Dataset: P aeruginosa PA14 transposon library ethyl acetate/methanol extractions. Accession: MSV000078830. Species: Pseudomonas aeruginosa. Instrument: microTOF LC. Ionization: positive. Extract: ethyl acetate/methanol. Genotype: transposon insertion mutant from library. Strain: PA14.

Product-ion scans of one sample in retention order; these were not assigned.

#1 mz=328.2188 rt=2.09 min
mz <- c(70.0636, 72.0801, 169.1349, 183.1455, 208.1103, 213.1180, 215.1398, 226.1213, 229.1540, 230.1584)
intensity <- c(32, 12, 23, 39, 33, 21, 41, 13, 100, 20)

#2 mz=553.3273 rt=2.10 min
mz <- c(147.0755, 169.1267, 183.1464, 184.1080, 211.1434, 212.1069, 227.1052, 244.1275, 245.1348, 310.2099)
intensity <- c(13, 8, 12, 6, 40, 7, 6, 100, 7, 6)

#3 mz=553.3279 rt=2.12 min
mz <- c(147.0737, 169.1329, 183.1494, 211.1431, 212.1015, 227.1045, 244.1290, 245.1295, 327.1682)
intensity <- c(10, 4, 10, 23, 10, 5, 100, 9, 7)

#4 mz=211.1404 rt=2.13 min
mz <- c(98.0556, 154.0701, 168.0669, 169.0707, 179.0574, 180.0662, 183.0945, 196.0680, 197.0710, 198.0733)
intensity <- c(18, 19, 56, 18, 25, 29, 32, 52, 100, 24)

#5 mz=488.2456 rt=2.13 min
mz <- c(86.0926, 147.0752, 217.1333, 233.1273, 244.1304, 245.1208, 272.1495, 341.1802, 342.1860, 363.7822)
intensity <- c(16, 19, 56, 19, 78, 61, 30, 100, 24, 17)

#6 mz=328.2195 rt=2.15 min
mz <- c(70.0631, 86.0934, 169.1353, 183.1484, 215.1370, 216.1407, 229.1569)
intensity <- c(23, 10, 9, 8, 100, 10, 16)

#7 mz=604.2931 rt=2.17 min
mz <- c(169.1292, 197.1255, 227.0980, 228.1094, 233.1261, 244.1315, 261.1180, 326.1732, 360.1909, 489.2318)
intensity <- c(84, 82, 78, 49, 55, 100, 86, 83, 46, 56)

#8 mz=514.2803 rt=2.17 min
mz <- c(155.0801, 169.1351, 187.0687, 197.1311, 243.1366, 244.1356, 256.1299, 284.1241, 355.1956, 415.2212)
intensity <- c(40, 20, 25, 48, 25, 27, 25, 100, 22, 68)

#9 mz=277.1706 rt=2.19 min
mz <- c(70.0638, 84.0435, 86.0949, 130.0480, 147.0749, 169.1323, 183.1489, 211.1438, 227.1043, 244.1280)
intensity <- c(75, 29, 59, 23, 24, 57, 100, 61, 27, 36)

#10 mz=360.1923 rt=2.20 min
mz <- c(70.0619, 86.0928, 104.0525, 181.0974, 184.1523, 201.1147, 229.1554, 230.1614, 247.1106, 263.1301)
intensity <- c(28, 10, 8, 14, 10, 11, 100, 39, 22, 11)

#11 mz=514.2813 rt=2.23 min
mz <- c(155.0805, 169.1348, 197.1242, 229.1495, 243.1276, 254.1403, 284.1258, 383.1953, 415.2188, 416.2203)
intensity <- c(38, 27, 25, 39, 18, 22, 65, 36, 100, 25)

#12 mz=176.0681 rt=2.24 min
mz <- c(120.0432, 130.0635, 131.0660, 134.0578, 144.0493, 158.0582, 159.0668, 160.0685, 174.0889, 176.0690)
intensity <- c(8, 26, 4, 6, 4, 16, 100, 7, 7, 18)

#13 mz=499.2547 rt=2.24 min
mz <- c(70.0627, 155.0903, 191.0789, 217.1172, 302.1353, 314.1689, 346.1505, 363.1830, 446.2138, 474.2104)
intensity <- c(33, 18, 36, 65, 24, 37, 39, 22, 18, 100)

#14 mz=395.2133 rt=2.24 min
mz <- c(70.0627, 110.0719, 155.0896, 217.1100, 229.1546, 249.0994, 266.1277, 267.1141, 328.1552, 339.2163)
intensity <- c(43, 100, 59, 31, 75, 33, 54, 18, 18, 19)

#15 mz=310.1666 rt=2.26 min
mz <- c(70.0640, 84.0800, 120.0804, 129.0998, 147.1139, 217.1362, 226.1509, 244.1650, 245.1614, 300.1691)
intensity <- c(59, 34, 54, 16, 77, 51, 24, 100, 38, 22)

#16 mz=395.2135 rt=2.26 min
mz <- c(70.0614, 86.0942, 110.0676, 155.0925, 179.1352, 217.1199, 229.1567, 249.0972, 266.1223, 300.1434)
intensity <- c(30, 18, 43, 42, 18, 46, 24, 23, 100, 18)

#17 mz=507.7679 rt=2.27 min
mz <- c(110.0722, 208.1051, 209.0897, 217.1163, 235.1160, 266.1226, 314.1720, 346.1562, 363.1813, 474.2194)
intensity <- c(34, 29, 24, 92, 23, 42, 100, 25, 26, 29)

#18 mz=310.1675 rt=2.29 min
mz <- c(70.0639, 104.0517, 120.0811, 130.0866, 147.1098, 217.1315, 226.1525, 244.1658, 245.1616, 300.1681)
intensity <- c(37, 16, 31, 18, 31, 58, 19, 100, 19, 30)

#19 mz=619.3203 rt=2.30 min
mz <- c(147.1129, 181.0975, 201.1071, 217.1309, 226.1545, 244.1654, 358.1616, 376.1735, 391.2332, 619.3240)
intensity <- c(12, 16, 11, 13, 12, 100, 12, 23, 27, 22)

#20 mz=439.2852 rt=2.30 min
mz <- c(86.0940, 116.0708, 167.1485, 183.1490, 211.1407, 213.1239, 217.1148, 229.1542, 230.1589, 326.2048)
intensity <- c(20, 10, 13, 100, 55, 12, 19, 96, 10, 57)

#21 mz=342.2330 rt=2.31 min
mz <- c(71.0745, 86.0957, 98.0577, 183.1492, 229.1543, 230.1568, 231.1603)
intensity <- c(4, 8, 5, 11, 100, 13, 5)

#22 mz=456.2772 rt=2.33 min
mz <- c(198.1234, 226.1187, 242.1538, 243.1280, 245.1358, 260.1622, 263.1405, 340.1817, 357.2144, 360.1918)
intensity <- c(25, 88, 49, 69, 24, 22, 19, 20, 100, 25)

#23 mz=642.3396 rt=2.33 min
mz <- c(115.0843, 185.1628, 198.1243, 201.1180, 226.1190, 312.1552, 330.1627, 355.1637, 472.2406, 473.2463)
intensity <- c(16, 12, 19, 12, 96, 32, 14, 51, 100, 19)

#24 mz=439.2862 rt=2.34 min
mz <- c(86.0917, 98.0558, 183.1482, 201.1229, 211.1427, 212.1439, 229.1526, 230.1517, 326.2094, 327.2177)
intensity <- c(25, 23, 100, 13, 73, 12, 97, 17, 37, 15)

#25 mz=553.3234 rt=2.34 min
mz <- c(183.1478, 211.1427, 212.1048, 213.0946, 229.1534, 230.1136, 244.1301, 325.1874, 343.1958, 440.2471)
intensity <- c(14, 12, 10, 14, 24, 100, 19, 10, 12, 11)

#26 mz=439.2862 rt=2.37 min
mz <- c(70.0649, 116.0713, 126.0561, 183.1503, 211.1444, 212.1458, 229.1560, 230.1603, 324.2231, 326.2090)
intensity <- c(15, 11, 12, 66, 66, 12, 100, 13, 19, 68)

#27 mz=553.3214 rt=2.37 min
mz <- c(183.1501, 184.1126, 211.1481, 212.1040, 229.1536, 244.1307, 325.1894, 326.1737, 343.2018, 440.2516)
intensity <- c(19, 25, 31, 57, 100, 41, 29, 20, 23, 25)

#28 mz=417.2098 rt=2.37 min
mz <- c(70.0632, 86.0928, 120.0823, 127.0856, 155.0803, 156.0827, 217.1309, 229.1555, 244.1700, 302.1566)
intensity <- c(28, 10, 39, 77, 100, 26, 24, 17, 9, 16)

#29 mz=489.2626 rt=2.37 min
mz <- c(98.0600, 116.0713, 136.0748, 183.1443, 211.1473, 233.1286, 261.1247, 279.1337, 341.1821, 376.1809)
intensity <- c(27, 29, 40, 51, 70, 100, 73, 37, 30, 44)

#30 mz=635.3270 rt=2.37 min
mz <- c(86.0928, 195.1145, 199.1082, 217.1224, 277.0926, 296.1562, 314.1730, 315.1760, 391.2321, 419.2424)
intensity <- c(11, 12, 13, 49, 16, 22, 100, 20, 13, 11)

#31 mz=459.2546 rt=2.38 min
mz <- c(98.0539, 157.0948, 169.1365, 197.1278, 229.1478, 247.1216, 263.1376, 264.1456, 360.1910, 361.2009)
intensity <- c(22, 17, 25, 24, 43, 12, 100, 29, 51, 31)

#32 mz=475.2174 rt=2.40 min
mz <- c(136.0732, 153.0724, 154.0461, 159.0782, 171.0703, 183.1500, 219.0798, 229.1549, 230.1510, 378.1643)
intensity <- c(8, 8, 8, 11, 22, 7, 49, 100, 10, 8)

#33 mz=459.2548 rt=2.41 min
mz <- c(70.0640, 98.0599, 169.1331, 197.1253, 230.1535, 245.1228, 263.1396, 264.1418, 271.7291, 360.1918)
intensity <- c(14, 14, 27, 21, 17, 10, 100, 18, 9, 91)

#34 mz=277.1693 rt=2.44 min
mz <- c(70.0620, 86.0926, 87.0534, 125.0702, 167.0809, 183.1483, 195.0749, 211.1390, 212.1055, 239.1383)
intensity <- c(60, 56, 29, 38, 100, 94, 63, 29, 86, 43)

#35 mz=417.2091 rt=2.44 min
mz <- c(70.0644, 120.0828, 127.0860, 128.0893, 155.0800, 156.0818, 201.1318, 263.1401, 274.1555, 330.1670)
intensity <- c(24, 23, 42, 16, 100, 17, 13, 22, 16, 14)

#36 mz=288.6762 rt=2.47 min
mz <- c(93.0407, 98.0558, 110.0707, 116.0694, 178.1325, 195.0789, 206.1245, 207.1452, 223.1566, 251.1511)
intensity <- c(12, 10, 100, 30, 34, 10, 12, 10, 34, 25)

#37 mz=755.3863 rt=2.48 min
mz <- c(167.0818, 184.1098, 212.1047, 229.1533, 309.1375, 316.1523, 413.1997, 439.2890, 440.2522, 441.2504)
intensity <- c(9, 25, 52, 100, 14, 16, 9, 9, 68, 32)

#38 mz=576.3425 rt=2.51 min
mz <- c(110.0707, 178.1321, 183.1490, 211.1423, 223.1558, 229.1547, 251.1491, 252.1505, 324.2266, 326.2092)
intensity <- c(29, 32, 55, 67, 100, 20, 78, 19, 22, 29)

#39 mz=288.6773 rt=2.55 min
mz <- c(70.0644, 93.0467, 95.0583, 110.0718, 116.0696, 178.1330, 179.1325, 223.1539, 251.1440, 252.1463)
intensity <- c(8, 9, 15, 100, 21, 64, 9, 71, 20, 9)

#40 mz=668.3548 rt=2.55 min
mz <- c(212.1004, 229.1510, 309.1439, 315.1689, 326.2065, 357.1870, 390.1767, 411.6936, 440.2514, 525.3212)
intensity <- c(65, 100, 20, 15, 14, 15, 14, 13, 36, 14)

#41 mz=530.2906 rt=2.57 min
mz <- c(120.0763, 155.0816, 183.1430, 217.1300, 229.1543, 230.1535, 245.1293, 286.1737, 383.2281, 384.2234)
intensity <- c(17, 34, 16, 17, 100, 14, 12, 14, 30, 12)

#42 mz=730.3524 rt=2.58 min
mz <- c(129.0992, 147.1132, 167.0764, 217.1311, 226.1539, 244.1656, 245.1590, 340.1404, 391.2262, 488.2875)
intensity <- c(8, 16, 8, 31, 14, 100, 11, 23, 9, 20)

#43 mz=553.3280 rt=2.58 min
mz <- c(86.0927, 183.1463, 200.1385, 211.1441, 212.0983, 229.1552, 230.1559, 326.2109, 327.2175, 440.2528)
intensity <- c(12, 14, 12, 21, 12, 100, 14, 63, 14, 17)

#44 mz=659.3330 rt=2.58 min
mz <- c(141.1025, 169.0981, 199.1090, 217.1242, 227.1036, 229.1217, 298.1581, 316.1719, 344.1817, 345.1849)
intensity <- c(18, 25, 20, 14, 27, 31, 17, 21, 100, 31)

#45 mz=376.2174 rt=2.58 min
mz <- c(70.0626, 86.0927, 120.0795, 166.0737, 183.1458, 193.0453, 217.1339, 229.1540, 230.1586, 263.1324)
intensity <- c(14, 10, 28, 6, 7, 5, 15, 100, 6, 8)

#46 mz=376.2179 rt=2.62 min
mz <- c(103.0535, 120.0772, 126.0560, 167.0802, 201.0892, 218.1400, 229.1527, 231.1314, 263.1401, 294.1115)
intensity <- c(10, 20, 11, 12, 10, 11, 100, 10, 20, 11)

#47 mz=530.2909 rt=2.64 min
mz <- c(70.0626, 127.0851, 155.0804, 217.1361, 229.1538, 230.1581, 270.1491, 284.1428, 286.1786, 383.2286)
intensity <- c(8, 10, 28, 14, 100, 11, 6, 5, 22, 13)

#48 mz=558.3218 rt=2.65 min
mz <- c(70.0632, 171.1517, 199.1424, 263.1382, 264.1432, 360.1903, 361.1954)
intensity <- c(5, 6, 7, 87, 11, 100, 17)

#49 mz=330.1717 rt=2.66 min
mz <- c(70.0644, 120.0801, 141.1008, 152.0895, 169.0947, 199.1107, 217.1298, 218.1317, 270.1593, 298.1511)
intensity <- c(21, 30, 41, 25, 100, 25, 84, 25, 31, 39)

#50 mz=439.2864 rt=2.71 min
mz <- c(70.0658, 86.0927, 116.0711, 183.1510, 184.1517, 211.1416, 212.1452, 229.1531, 326.2055, 327.2120)
intensity <- c(14, 20, 21, 63, 16, 100, 15, 93, 55, 15)

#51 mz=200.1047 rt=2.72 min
mz <- c(89.0391, 105.0300, 158.0570, 159.0639, 169.0855, 172.0744, 173.0847, 184.0753, 185.0763, 200.1066)
intensity <- c(11, 8, 8, 27, 13, 42, 12, 100, 28, 91)

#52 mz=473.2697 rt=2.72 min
mz <- c(70.0626, 183.1501, 217.1317, 229.1552, 230.1598, 231.1466, 245.1269, 246.1329, 247.0467, 376.2328)
intensity <- c(14, 14, 56, 100, 12, 9, 10, 8, 14, 7)

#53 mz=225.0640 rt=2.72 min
mz <- c(130.0445, 133.1006, 153.0416, 170.0592, 178.0352, 179.0598, 180.0616, 197.0722, 207.0560, 208.0358)
intensity <- c(11, 11, 16, 20, 10, 100, 24, 12, 43, 11)

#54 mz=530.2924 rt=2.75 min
mz <- c(120.0804, 127.0849, 155.0804, 217.1346, 229.1543, 230.1570, 245.1282, 284.1377, 286.1739, 383.2264)
intensity <- c(12, 19, 46, 11, 100, 13, 11, 10, 20, 19)

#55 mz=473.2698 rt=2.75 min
mz <- c(70.0645, 168.1362, 183.1500, 217.1352, 218.1349, 229.1557, 230.1558, 245.1225, 247.0507, 376.2217)
intensity <- c(7, 5, 5, 49, 8, 100, 10, 9, 6, 8)

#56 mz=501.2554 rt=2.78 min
mz <- c(136.0740, 155.0803, 183.1497, 213.0866, 217.1324, 230.1137, 233.1277, 245.1312, 252.1354, 337.2247)
intensity <- c(16, 26, 19, 32, 26, 100, 22, 15, 18, 33)

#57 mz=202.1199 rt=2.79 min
mz <- c(130.0761, 132.0804, 133.0859, 158.0572, 159.0661, 160.0745, 172.0766, 175.0721, 200.1031, 202.1196)
intensity <- c(5, 7, 5, 7, 100, 26, 18, 5, 12, 68)

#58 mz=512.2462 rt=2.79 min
mz <- c(70.0636, 98.0557, 119.0498, 136.0745, 217.1331, 218.1400, 230.1151, 233.1258, 245.1287, 359.2124)
intensity <- c(41, 21, 26, 100, 49, 24, 54, 23, 34, 26)

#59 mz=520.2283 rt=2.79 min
mz <- c(271.1299, 272.1351, 372.6775, 391.6800, 392.1788, 394.1971, 422.1968, 475.7275, 476.2264, 511.7252)
intensity <- c(31, 38, 32, 100, 46, 38, 29, 83, 43, 30)

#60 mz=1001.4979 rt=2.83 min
mz <- c(183.1474, 211.1365, 230.1098, 252.1334, 337.2218, 338.2221, 365.2210, 366.2166, 594.3220, 1001.5076)
intensity <- c(21, 19, 43, 22, 100, 25, 67, 28, 52, 28)

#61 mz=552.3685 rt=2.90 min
mz <- c(183.1480, 184.1524, 211.1448, 217.1342, 229.1517, 230.1577, 253.0341, 296.2255, 394.6724, 408.2352)
intensity <- c(16, 19, 55, 16, 100, 28, 10, 10, 12, 9)

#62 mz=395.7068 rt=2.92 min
mz <- c(70.0627, 91.0472, 119.0448, 136.0738, 155.0792, 217.1334, 229.1551, 233.1276, 245.1283, 246.1306)
intensity <- c(41, 21, 16, 22, 16, 100, 23, 38, 44, 13)

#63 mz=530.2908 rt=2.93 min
mz <- c(70.0627, 127.0846, 155.0818, 229.1547, 230.1546, 257.1266, 277.0513, 302.1572, 335.7155, 383.2206)
intensity <- c(13, 10, 16, 100, 10, 9, 10, 10, 9, 13)

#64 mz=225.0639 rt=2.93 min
mz <- c(129.0436, 152.0478, 179.0588, 180.0596, 181.0602, 197.0694, 198.0761, 200.9901, 207.0567, 225.0661)
intensity <- c(9, 23, 100, 29, 7, 13, 7, 7, 49, 19)

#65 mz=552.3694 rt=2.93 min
mz <- c(70.0627, 86.0928, 183.1455, 184.1574, 211.1435, 229.1547, 230.1546, 324.2224, 326.2135, 414.8299)
intensity <- c(6, 8, 29, 9, 48, 100, 7, 8, 11, 6)

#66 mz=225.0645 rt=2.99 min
mz <- c(126.0345, 128.0533, 153.0439, 159.0605, 179.0582, 180.0645, 181.0679, 197.0691, 207.0568, 225.0621)
intensity <- c(7, 12, 12, 8, 100, 39, 7, 25, 69, 16)

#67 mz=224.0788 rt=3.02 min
mz <- c(81.8815, 128.0486, 152.0471, 171.0516, 179.0594, 180.0674, 181.0741, 197.0663, 207.0565, 224.0828)
intensity <- c(5, 5, 9, 8, 100, 19, 9, 9, 32, 9)

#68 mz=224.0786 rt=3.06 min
mz <- c(152.0499, 179.0596, 180.0652, 181.0769, 207.0563)
intensity <- c(6, 100, 19, 7, 39)

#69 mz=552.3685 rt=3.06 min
mz <- c(183.1515, 211.1427, 217.1340, 229.1530, 284.1084, 342.2315, 371.0033, 418.0815, 487.2352, 505.2391)
intensity <- c(26, 36, 7, 100, 7, 7, 7, 7, 7, 8)

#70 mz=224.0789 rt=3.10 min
mz <- c(129.0506, 152.0461, 153.0462, 170.0635, 179.0601, 180.0646, 196.0860, 197.0750, 207.0543, 224.0779)
intensity <- c(4, 13, 5, 6, 100, 22, 5, 5, 40, 9)

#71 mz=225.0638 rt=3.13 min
mz <- c(107.0186, 129.0289, 152.0553, 178.0324, 179.0582, 180.0616, 181.0771, 207.0533, 210.1280, 225.0610)
intensity <- c(9, 8, 9, 17, 100, 27, 11, 92, 11, 16)

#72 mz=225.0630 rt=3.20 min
mz <- c(120.0406, 130.0373, 152.0491, 170.0612, 171.0556, 179.0586, 180.0631, 197.0738, 207.0543, 208.0606)
intensity <- c(14, 7, 6, 7, 7, 100, 26, 5, 19, 10)

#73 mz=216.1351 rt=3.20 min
mz <- c(116.9242, 158.0572, 159.0671, 160.0763, 172.0761, 174.0868, 175.0553, 179.9638, 186.0575, 216.1378)
intensity <- c(5, 5, 56, 9, 8, 6, 6, 4, 6, 100)

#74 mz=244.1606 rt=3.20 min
mz <- c(156.0840, 158.0596, 159.0651, 162.0488, 172.0800, 173.0874, 175.0574, 184.0743, 185.0876, 212.1100)
intensity <- c(41, 49, 100, 42, 71, 31, 74, 57, 40, 46)

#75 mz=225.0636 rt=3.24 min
mz <- c(120.0440, 129.0433, 143.0455, 170.0565, 174.9793, 179.0590, 180.0635, 197.0690, 207.0563, 225.0662)
intensity <- c(4, 6, 5, 6, 5, 100, 19, 7, 23, 13)

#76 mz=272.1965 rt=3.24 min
mz <- c(139.0711, 159.0656, 168.0757, 172.0741, 184.0777, 185.0788, 186.0894, 255.0045, 270.1858, 272.1983)
intensity <- c(12, 46, 16, 28, 28, 41, 24, 11, 55, 100)

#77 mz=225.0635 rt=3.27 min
mz <- c(152.0492, 171.0582, 179.0592, 180.0652, 207.0559, 208.0487, 225.0623)
intensity <- c(7, 6, 100, 19, 42, 8, 6)

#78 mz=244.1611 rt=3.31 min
mz <- c(115.0572, 158.0574, 159.0681, 160.0914, 163.0242, 172.0757, 173.1128, 198.0851, 210.0909, 242.1631)
intensity <- c(13, 23, 100, 15, 15, 37, 15, 14, 15, 30)

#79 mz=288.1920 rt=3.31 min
mz <- c(159.0664, 161.0768, 172.0732, 175.0555, 176.0690, 184.0746, 186.0825, 198.0987, 270.1893, 286.1838)
intensity <- c(100, 43, 43, 33, 43, 60, 60, 33, 64, 51)

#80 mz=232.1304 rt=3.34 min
mz <- c(158.0597, 159.0663, 160.0699, 162.0500, 172.0744, 173.0799, 175.0648, 186.0887, 187.0908, 232.1326)
intensity <- c(18, 100, 9, 31, 44, 7, 9, 51, 8, 74)

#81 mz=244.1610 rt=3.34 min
mz <- c(118.0643, 130.0665, 156.0762, 159.0664, 160.0670, 172.0750, 184.0749, 186.0515, 188.1703, 197.0872)
intensity <- c(18, 20, 18, 100, 34, 70, 19, 21, 18, 19)

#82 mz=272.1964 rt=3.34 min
mz <- c(159.0671, 160.0804, 168.0820, 172.0769, 174.0533, 175.0658, 184.0753, 185.0778, 186.0850, 270.1829)
intensity <- c(89, 28, 44, 56, 23, 51, 75, 38, 31, 100)

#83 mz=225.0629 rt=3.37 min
mz <- c(152.0495, 153.0473, 179.0599, 180.0640, 207.0548, 208.0580, 225.0639)
intensity <- c(9, 4, 100, 25, 36, 6, 12)

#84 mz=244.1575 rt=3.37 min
mz <- c(158.0570, 159.0684, 172.0767, 173.0788, 174.0529, 183.0637, 184.0752, 186.0816, 198.0813, 212.1006)
intensity <- c(49, 100, 69, 36, 26, 28, 44, 25, 28, 38)

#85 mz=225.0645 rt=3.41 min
mz <- c(152.0496, 153.0445, 171.0546, 179.0597, 180.0626, 197.0704, 207.0545, 208.0570, 225.0635)
intensity <- c(7, 5, 4, 100, 18, 7, 30, 6, 10)

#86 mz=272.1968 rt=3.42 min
mz <- c(131.0639, 159.0644, 160.0699, 172.0727, 173.0764, 184.0739, 185.0826, 198.0991, 266.1261, 270.1843)
intensity <- c(12, 100, 17, 57, 11, 56, 27, 16, 10, 59)

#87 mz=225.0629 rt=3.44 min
mz <- c(128.0436, 152.0487, 153.0457, 169.1269, 179.0592, 180.0671, 181.0684, 207.0524, 208.0596, 212.0595)
intensity <- c(6, 11, 9, 4, 100, 29, 14, 36, 10, 5)

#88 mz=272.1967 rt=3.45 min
mz <- c(156.0680, 158.0548, 159.0654, 168.0783, 172.0749, 184.0730, 185.0838, 207.0553, 270.1826, 272.2004)
intensity <- c(5, 5, 24, 12, 27, 45, 8, 5, 35, 100)

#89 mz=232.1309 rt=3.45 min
mz <- c(133.0491, 146.0598, 147.0659, 159.0724, 168.1088, 175.0603, 176.0686, 188.0722, 230.1473, 232.1322)
intensity <- c(4, 27, 15, 6, 4, 43, 9, 5, 5, 100)

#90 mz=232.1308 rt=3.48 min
mz <- c(146.0549, 147.0666, 159.0685, 170.1232, 172.0688, 175.0614, 176.0708, 183.9274, 230.1513, 232.1326)
intensity <- c(15, 18, 9, 6, 7, 56, 7, 6, 35, 100)

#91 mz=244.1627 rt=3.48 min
mz <- c(118.0643, 146.0573, 159.0663, 160.0695, 172.0718, 174.0877, 175.0598, 184.0734, 185.0801, 242.1546)
intensity <- c(7, 7, 100, 17, 19, 7, 8, 19, 15, 10)

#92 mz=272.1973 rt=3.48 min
mz <- c(159.0671, 160.0708, 168.0813, 172.0784, 173.0790, 184.0756, 185.0801, 198.0905, 270.1813, 272.2004)
intensity <- c(41, 12, 5, 24, 7, 19, 28, 7, 30, 100)

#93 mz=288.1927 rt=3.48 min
mz <- c(159.0699, 162.0538, 172.0742, 175.0584, 183.0810, 184.0743, 186.0862, 270.1830, 286.1768, 288.1930)
intensity <- c(26, 15, 42, 41, 12, 17, 20, 43, 53, 100)

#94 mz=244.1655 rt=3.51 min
mz <- c(159.0668, 160.0682, 168.0723, 171.0722, 172.0764, 175.0583, 184.0779, 185.0923, 242.1582, 244.1686)
intensity <- c(48, 19, 9, 8, 17, 7, 11, 7, 13, 100)

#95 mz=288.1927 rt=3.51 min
mz <- c(159.0679, 160.0749, 173.0806, 175.0602, 176.0687, 198.0905, 270.1837, 271.1937, 286.1755, 288.1951)
intensity <- c(11, 9, 16, 17, 8, 23, 21, 16, 24, 100)

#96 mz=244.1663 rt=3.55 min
mz <- c(135.0267, 159.0651, 160.0707, 162.0486, 172.0748, 173.0809, 184.0771, 186.0807, 242.1517, 244.1702)
intensity <- c(4, 39, 8, 5, 19, 6, 9, 5, 4, 100)

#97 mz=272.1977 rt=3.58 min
mz <- c(159.0662, 162.0602, 172.0750, 173.0743, 184.0775, 185.0813, 188.0693, 198.0855, 270.1838, 272.1993)
intensity <- c(46, 5, 34, 7, 27, 11, 6, 5, 48, 100)

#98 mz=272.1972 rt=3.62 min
mz <- c(159.0671, 160.0733, 172.0734, 173.0814, 175.0599, 184.0763, 185.0836, 224.0615, 270.1855, 272.1994)
intensity <- c(34, 9, 29, 10, 4, 29, 7, 5, 37, 100)

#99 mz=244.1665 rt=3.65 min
mz <- c(130.0687, 159.0663, 160.0686, 172.0747, 174.0520, 184.0755, 185.0743, 186.0882, 242.1580, 244.1683)
intensity <- c(3, 56, 7, 30, 4, 9, 4, 9, 4, 100)

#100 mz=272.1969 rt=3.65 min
mz <- c(159.0676, 160.0706, 168.0820, 172.0754, 173.0819, 184.0734, 185.0803, 186.0909, 270.1866, 272.1983)
intensity <- c(35, 8, 7, 28, 4, 38, 14, 9, 53, 100)
